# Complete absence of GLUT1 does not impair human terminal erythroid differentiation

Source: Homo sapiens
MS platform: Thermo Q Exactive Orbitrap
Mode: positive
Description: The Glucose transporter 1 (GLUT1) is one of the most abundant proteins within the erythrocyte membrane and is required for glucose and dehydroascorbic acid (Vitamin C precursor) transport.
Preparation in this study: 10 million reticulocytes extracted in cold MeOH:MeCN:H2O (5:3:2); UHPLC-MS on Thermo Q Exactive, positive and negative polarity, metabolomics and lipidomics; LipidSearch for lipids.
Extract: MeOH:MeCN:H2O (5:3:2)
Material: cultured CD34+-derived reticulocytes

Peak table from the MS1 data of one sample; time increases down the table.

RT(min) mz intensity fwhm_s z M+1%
3.00 641.1044 1.8e4 2 3 93
3.01 383.3301 5.8e4 4 1 31
3.01 593.4167 3.6e4 4 1 43
3.01 328.3204 2.6e4 3 - -
3.01 350.3024 1.7e4 2 - -
3.01 571.4347 1.4e4 4 - -
3.02 406.3284 2.6e4 4 - -
3.02 626.7633 2.0e4 3 3 57
3.02 628.4153 1.4e4 2 - -
3.02 135.1167 7.2e3 25 - -
3.02 115.5739 6.7e3 6 - -
3.02 99.0141 6.6e3 5 - -
3.03 439.2685 1.0e5 2 1 29
3.03 457.2792 4.8e4 2 - -
3.03 257.1564 4.2e4 3 - -
3.03 502.3369 2.4e4 2 - -
3.03 212.1098 2.2e4 3 - -
3.03 611.7532 2.2e4 3 3 74
3.03 338.3410 1.9e4 5 - -
3.03 474.3060 1.6e4 2 - -
3.03 580.3601 1.6e4 5 - -
3.03 613.7392 1.3e4 2 - -
3.03 384.3467 1.1e4 3 - -
3.03 409.3305 1.1e5 3 1 25
3.03 431.3124 8.0e4 2 1 25
3.03 395.3149 7.3e4 2 1 28
3.03 417.2966 5.4e4 3 - -
3.03 955.5880 2.1e4 2 - -
3.03 454.3882 1.8e4 2 - -
3.03 597.0780 1.3e4 2 - -
3.03 425.3234 7.9e3 3 - -
3.04 174.1276 1.0e4 79 - -
3.05 564.1957 4.0e4 5 1 55
3.05 385.3457 3.8e4 4 1 30
3.05 249.1845 3.7e4 3 - -
3.05 356.2785 2.5e4 2 - -
3.05 265.1793 1.1e4 2 - -
3.05 111.5222 6.4e3 6 - -
3.06 100.0635 2.0e5 4 - -
3.06 99.0557 1.9e5 5 - -
3.06 72.0690 1.2e5 4 - -
3.06 163.0976 6.7e4 5 - -
3.06 123.0791 5.6e4 3 - -
3.06 557.0938 5.3e4 6 1 44
3.06 541.1199 4.6e4 6 1 50
3.06 82.0532 3.8e4 4 - -
3.06 789.5217 3.2e4 35 - -
3.06 519.1384 1.8e4 6 1 51
3.06 403.3564 1.2e4 3 - -
3.06 140.1181 1.1e4 12 - -
3.06 503.1067 9.4e3 4 - -
3.06 152.1181 8.4e3 20 - -
3.06 84.0450 7.8e3 6 - -
3.06 188.0920 7.8e3 7 - -
3.06 90.0555 7.3e3 4 - -
3.06 137.0247 6.2e3 3 - -
3.07 425.3381 7.8e4 3 1 30
3.07 136.0617 5.2e4 86 - -
3.07 281.0505 3.7e4 7 1 18
3.07 583.3418 1.4e4 2 - -
3.07 415.0357 1.3e4 7 - -
3.07 299.0612 1.2e4 7 - -
3.07 554.5126 7.4e3 8 - -
3.07 465.1273 6.4e3 10 - -
3.08 365.2319 2.4e4 3 - -
3.08 112.0508 1.1e4 5 - -
3.08 121.0636 1.0e4 6 - -
3.08 108.0559 8.2e3 12 - -
3.08 175.0978 8.1e3 4 - -
3.08 197.1031 7.7e3 5 - -
3.08 141.0850 7.0e3 4 - -
3.09 406.2583 2.3e4 2 - -
3.09 455.3485 1.1e4 6 - -
3.09 96.0561 1.8e4 7 - -
3.09 134.0712 1.1e4 20 - -
3.09 842.6020 8.4e3 6 - -
3.09 353.2291 7.7e3 10 - -
3.10 371.1006 1.4e5 3 1 29
3.10 223.0633 1.3e5 3 - -
3.10 633.1490 9.1e4 3 1 58
3.10 656.2247 4.7e4 3 1 51
3.10 355.0692 4.6e4 3 - -
3.10 445.1192 3.9e4 3 1 31
3.10 248.0585 1.7e4 3 - -
3.10 475.2967 1.5e4 7 - -
3.10 622.4427 1.2e4 9 - -
3.10 754.5705 7.2e3 11 - -
3.10 786.6542 6.6e3 11 - -
3.11 503.3698 1.0e5 3 1 30
3.11 812.5430 3.2e4 9 - -
3.11 463.3769 2.3e4 4 1 27
3.11 601.4854 2.2e4 7 1 61
3.11 791.5345 1.7e4 9 - -
3.11 840.5696 1.7e4 9 1 55
3.11 224.0626 1.6e4 3 - -
3.11 790.5659 1.6e4 6 1 56
3.11 717.6349 1.3e4 16 - -
3.11 619.5266 1.1e4 8 1 40
3.11 225.0601 1.1e4 3 - -
3.11 744.5488 1.0e4 4 - -
